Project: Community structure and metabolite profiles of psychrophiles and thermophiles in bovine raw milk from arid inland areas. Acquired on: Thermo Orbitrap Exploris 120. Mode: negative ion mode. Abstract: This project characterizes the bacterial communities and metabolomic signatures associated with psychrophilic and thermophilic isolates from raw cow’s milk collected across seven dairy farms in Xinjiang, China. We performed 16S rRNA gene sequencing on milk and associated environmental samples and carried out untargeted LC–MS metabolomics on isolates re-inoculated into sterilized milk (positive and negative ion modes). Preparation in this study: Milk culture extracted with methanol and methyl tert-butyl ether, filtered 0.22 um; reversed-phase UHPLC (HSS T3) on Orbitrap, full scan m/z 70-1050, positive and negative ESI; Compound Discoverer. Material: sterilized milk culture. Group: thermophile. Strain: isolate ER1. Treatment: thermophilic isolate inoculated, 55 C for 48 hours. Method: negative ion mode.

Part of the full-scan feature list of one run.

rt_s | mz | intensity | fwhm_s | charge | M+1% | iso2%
381 | 779.1426 | 9.5e4 | 3 | - | - | -
381 | 743.3901 | 5.8e4 | 5 | - | - | -
381 | 781.1388 | 5.0e4 | 2 | - | - | -
381 | 857.1742 | 4.6e4 | 2 | - | - | -
381 | 657.1212 | 4.3e4 | 2 | - | - | -
382 | 554.3375 | 7.4e4 | 42 | - | - | -
382 | 630.3059 | 7.1e4 | 7 | - | - | -
382 | 179.0562 | 6.4e4 | 85 | - | - | -
382 | 702.5098 | 6.2e4 | 5 | - | - | -
382 | 714.1292 | 4.5e4 | 4 | - | - | -
382 | 439.4158 | 1.4e5 | 24 | - | - | -
382 | 713.1572 | 7.9e4 | 3 | - | - | -
382 | 405.2182 | 7.7e4 | 35 | - | - | -
382 | 377.3044 | 7.7e4 | 5 | - | - | -
382 | 862.1035 | 6.3e4 | 2 | - | - | -
382 | 100.2463 | 5.7e4 | 3 | - | - | -
382 | 199.1705 | 4.7e4 | 2 | - | - | -
382 | 611.1616 | 3.7e4 | 3 | - | - | -
382 | 494.3608 | 6.8e4 | 3 | - | - | -
382 | 395.2657 | 6.1e4 | 10 | - | - | -
382 | 975.1339 | 5.7e4 | 2 | - | - | -
382 | 920.1976 | 5.0e4 | 1 | - | - | -
382 | 734.6080 | 4.8e4 | 10 | - | - | -
382 | 100.9360 | 4.5e4 | 5 | - | - | -
382 | 422.0797 | 4.3e4 | 4 | - | - | -
382 | 641.0917 | 3.7e4 | 3 | - | - | -
383 | 647.3961 | 1.2e5 | 3 | 1 | 54 | -
383 | 960.1868 | 5.9e4 | 4 | - | - | -
383 | 675.1121 | 4.5e4 | 6 | - | - | -
383 | 589.1230 | 1.6e5 | 51 | - | - | -
383 | 868.6456 | 7.4e4 | 6 | - | - | -
383 | 425.2154 | 6.2e4 | 19 | - | - | -
383 | 651.1188 | 6.0e4 | 5 | - | - | -
383 | 665.1033 | 4.7e4 | 1 | - | - | -
383 | 671.0826 | 4.2e4 | 2 | - | - | -
383 | 483.3285 | 4.0e4 | 5 | - | - | -
383 | 822.5756 | 6.2e4 | 11 | - | - | -
383 | 529.3166 | 6.0e4 | 6 | - | - | -
383 | 482.3332 | 4.7e4 | 3 | - | - | -
383 | 138.0198 | 4.4e4 | 3 | - | - | -
383 | 925.1131 | 1.2e5 | 3 | - | - | -
383 | 441.1921 | 1.1e5 | 30 | - | - | -
383 | 843.1548 | 9.4e4 | 2 | - | - | -
383 | 957.1827 | 6.9e4 | 2 | - | - | -
383 | 512.1041 | 6.4e4 | 2 | - | - | -
383 | 685.4258 | 6.0e4 | 3 | - | - | -
383 | 676.1092 | 5.3e4 | 3 | - | - | -
383 | 359.0837 | 4.5e4 | 3 | - | - | -
383 | 403.2026 | 3.9e4 | 3 | - | - | -
384 | 537.0058 | 1.2e5 | 2 | - | - | -
384 | 107.2475 | 1.2e5 | 5 | - | - | -
384 | 669.4171 | 1.0e5 | 2 | - | - | -
384 | 777.1665 | 8.3e4 | 3 | - | - | -
384 | 639.2836 | 5.9e4 | 22 | - | - | -
384 | 745.5028 | 5.7e4 | 2 | - | - | -
384 | 811.3390 | 5.6e4 | 6 | 1 | 61 | -
384 | 733.0768 | 5.2e4 | 1 | - | - | -
384 | 182.9887 | 4.9e4 | 5 | - | - | -
384 | 349.2414 | 3.8e4 | 2 | - | - | -
384 | 767.1130 | 7.7e4 | 4 | - | - | -
384 | 854.5915 | 7.5e4 | 10 | - | - | -
384 | 463.0958 | 7.4e4 | 15 | - | - | -
384 | 563.3364 | 4.4e4 | 3 | - | - | -
384 | 161.9137 | 1.1e5 | 12 | - | - | -
384 | 585.1306 | 5.8e4 | 3 | - | - | -
384 | 855.6605 | 4.7e4 | 4 | - | - | -
384 | 725.1995 | 4.3e4 | 4 | - | - | -
385 | 501.0708 | 1.5e5 | 8 | - | - | -
385 | 938.2209 | 1.2e5 | 4 | - | - | -
385 | 446.3490 | 6.4e4 | 7 | - | - | -
385 | 954.2081 | 6.2e4 | 5 | - | - | -
385 | 473.2427 | 6.0e4 | 4 | - | - | -
385 | 725.0709 | 3.7e4 | 4 | - | - | -
385 | 535.3855 | 3.7e4 | 3 | - | - | -
385 | 497.6496 | 1.3e5 | 1 | - | - | -
385 | 467.6511 | 8.6e4 | 1 | - | - | -
385 | 409.2621 | 4.6e4 | 1 | - | - | -
385 | 810.1970 | 3.9e4 | 2 | - | - | -
386 | 934.1860 | 1.8e5 | 2 | 1 | 39 | -
386 | 648.0929 | 1.5e5 | 49 | - | - | -
386 | 263.9990 | 8.8e4 | 2 | - | - | -
386 | 801.4086 | 8.6e4 | 5 | - | - | -
386 | 713.1273 | 7.4e4 | 4 | - | - | -
386 | 265.9960 | 7.2e4 | 2 | - | - | -
386 | 102.9321 | 6.2e4 | 32 | - | - | -
386 | 701.4831 | 6.2e4 | 9 | - | - | -
386 | 111.0201 | 4.9e4 | 2 | - | - | -
386 | 101.9120 | 4.9e4 | 1 | - | - | -
386 | 716.7242 | 4.5e4 | 1 | - | - | -
386 | 502.0714 | 4.4e4 | 3 | - | - | -
386 | 455.2296 | 3.7e4 | 2 | - | - | -
386 | 841.1792 | 8.4e4 | 4 | - | - | -
386 | 726.5032 | 7.6e4 | 9 | - | - | -
386 | 907.1688 | 7.1e4 | 2 | - | - | -
386 | 209.0670 | 5.8e4 | 7 | - | - | -
386 | 669.4504 | 5.2e4 | 5 | - | - | -
386 | 297.0473 | 5.2e4 | 4 | - | - | -
386 | 256.0729 | 5.2e4 | 3 | - | - | -
386 | 674.1110 | 1.1e5 | 28 | - | - | -
386 | 371.0663 | 9.0e4 | 3 | - | - | -
386 | 797.0886 | 7.1e4 | 4 | - | - | -
386 | 806.5890 | 7.0e4 | 31 | - | - | -
386 | 349.2415 | 6.7e4 | 2 | - | - | -
386 | 411.3845 | 6.2e4 | 27 | - | - | -
386 | 699.4843 | 1.8e5 | 8 | 1 | 58 | -
386 | 742.1485 | 1.5e5 | 4 | - | - | -
386 | 649.1423 | 7.8e4 | 4 | - | - | -
386 | 712.4611 | 7.0e4 | 2 | - | - | -
386 | 764.1501 | 6.1e4 | 5 | - | - | -
386 | 658.1900 | 5.4e4 | 7 | - | - | -
386 | 407.2336 | 5.1e4 | 4 | - | - | -
386 | 257.0694 | 4.6e4 | 3 | - | - | -
387 | 695.4701 | 1.4e5 | 4 | 1 | 41 | -
387 | 998.1987 | 8.0e4 | 1 | - | - | -
387 | 685.4416 | 7.4e4 | 2 | - | - | -
387 | 911.1219 | 5.4e4 | 2 | - | - | -
387 | 348.2756 | 5.2e4 | 5 | - | - | -
387 | 241.0390 | 4.8e4 | 4 | - | - | -
387 | 707.4882 | 4.4e4 | 4 | - | - | -
387 | 651.0876 | 4.2e4 | 4 | - | - | -
387 | 643.2675 | 4.0e4 | 3 | - | - | -
387 | 718.1566 | 3.7e4 | 3 | - | - | -
387 | 412.2492 | 1.5e5 | 2 | - | - | -
387 | 710.5164 | 8.7e4 | 9 | - | - | -
387 | 601.0181 | 6.5e4 | 1 | - | - | -
387 | 612.1162 | 5.5e4 | 3 | - | - | -
387 | 214.8595 | 5.4e4 | 9 | - | - | -
387 | 563.0667 | 5.4e4 | 8 | - | - | -
387 | 664.3056 | 4.9e4 | 5 | - | - | -
387 | 311.2956 | 4.4e4 | 2 | - | - | -
387 | 482.3331 | 4.0e4 | 2 | - | - | -
387 | 122.0249 | 3.7e4 | 2 | - | - | -
387 | 649.0209 | 7.7e4 | 3 | - | - | -
387 | 745.6352 | 3.9e4 | 4 | - | - | -
388 | 799.4100 | 1.4e5 | 8 | 1 | 63 | -
388 | 377.2408 | 9.3e4 | 3 | - | - | -
388 | 599.0206 | 8.3e4 | 3 | - | - | -
388 | 859.6218 | 6.1e4 | 21 | - | - | -
388 | 299.2019 | 5.0e4 | 2 | - | - | -
388 | 621.2731 | 4.6e4 | 3 | - | - | -
388 | 153.8687 | 1.4e5 | 30 | - | - | -
388 | 905.1904 | 8.9e4 | 3 | - | - | -
388 | 861.1012 | 8.6e4 | 3 | - | - | -
388 | 525.3257 | 6.0e4 | 2 | - | - | -
388 | 730.5768 | 4.3e4 | 3 | - | - | -
388 | 424.1852 | 4.1e4 | 4 | - | - | -
388 | 892.1753 | 9.8e4 | 5 | - | - | -
388 | 623.2577 | 6.2e4 | 3 | - | - | -
388 | 396.3926 | 4.8e4 | 4 | - | - | -
388 | 768.1157 | 4.8e4 | 9 | - | - | -
388 | 277.2175 | 1.5e5 | 57 | - | - | -
388 | 909.5816 | 6.9e4 | 2 | - | - | -
388 | 701.1587 | 4.2e4 | 2 | - | - | -
389 | 713.1573 | 1.0e5 | 2 | - | - | -
389 | 779.1422 | 6.4e4 | 4 | - | - | -
389 | 576.1859 | 3.9e4 | 2 | - | - | -
389 | 893.1696 | 1.2e5 | 3 | - | - | -
389 | 534.3840 | 9.9e4 | 2 | - | - | -
389 | 413.1971 | 8.7e4 | 23 | - | - | -
389 | 669.0859 | 5.4e4 | 15 | - | - | -
389 | 904.5400 | 5.1e4 | 1 | - | - | -
389 | 812.3400 | 4.2e4 | 2 | - | - | -
389 | 697.4809 | 4.0e4 | 2 | - | - | -
389 | 535.3867 | 6.8e4 | 2 | - | - | -
389 | 784.5879 | 5.8e4 | 6 | - | - | -
389 | 612.1161 | 5.7e4 | 11 | - | - | -
389 | 419.1499 | 5.1e4 | 1 | - | - | -
389 | 449.3308 | 4.3e4 | 5 | - | - | -
390 | 262.1813 | 7.0e4 | 2 | - | - | -
390 | 822.5756 | 6.7e4 | 3 | - | - | -
390 | 713.0352 | 5.6e4 | 1 | - | - | -
390 | 410.2464 | 4.2e4 | 1 | - | - | -
390 | 100.2463 | 8.4e4 | 4 | - | - | -
390 | 755.5599 | 6.8e4 | 18 | - | - | -
390 | 868.6445 | 5.8e4 | 13 | - | - | -
390 | 616.1414 | 5.7e4 | 12 | - | - | -
390 | 611.1616 | 5.3e4 | 4 | - | - | -
390 | 920.1985 | 4.2e4 | 3 | - | - | -
390 | 857.6204 | 4.1e4 | 3 | - | - | -
390 | 649.0899 | 1.8e5 | 43 | 1 | 59 | -
390 | 843.1548 | 6.3e4 | 5 | - | - | -
390 | 921.1874 | 6.0e4 | 2 | - | - | -
390 | 407.1866 | 5.7e4 | 5 | - | - | -
390 | 323.1537 | 5.5e4 | 3 | - | - | -
390 | 427.2030 | 5.4e4 | 2 | - | - | -
390 | 635.1233 | 5.0e4 | 4 | - | - | -
390 | 641.0914 | 4.4e4 | 3 | - | - | -
390 | 870.1732 | 1.8e5 | 3 | 1 | 34 | -
390 | 953.1083 | 1.3e5 | 3 | 1 | 47 | -
390 | 282.2522 | 1.1e5 | 45 | - | - | -
390 | 283.2281 | 6.5e4 | 4 | - | - | -
390 | 171.1027 | 5.1e4 | 2 | - | - | -
390 | 102.9322 | 4.3e4 | 3 | - | - | -
390 | 767.5436 | 3.8e4 | 3 | - | - | -
391 | 777.1679 | 1.5e5 | 3 | - | - | -
391 | 775.0501 | 1.4e5 | 3 | - | - | -
391 | 925.1143 | 8.8e4 | 4 | - | - | -
391 | 107.3590 | 8.7e4 | 4 | - | - | -
391 | 395.3531 | 8.1e4 | 11 | - | - | -
391 | 123.9022 | 6.2e4 | 10 | - | - | -
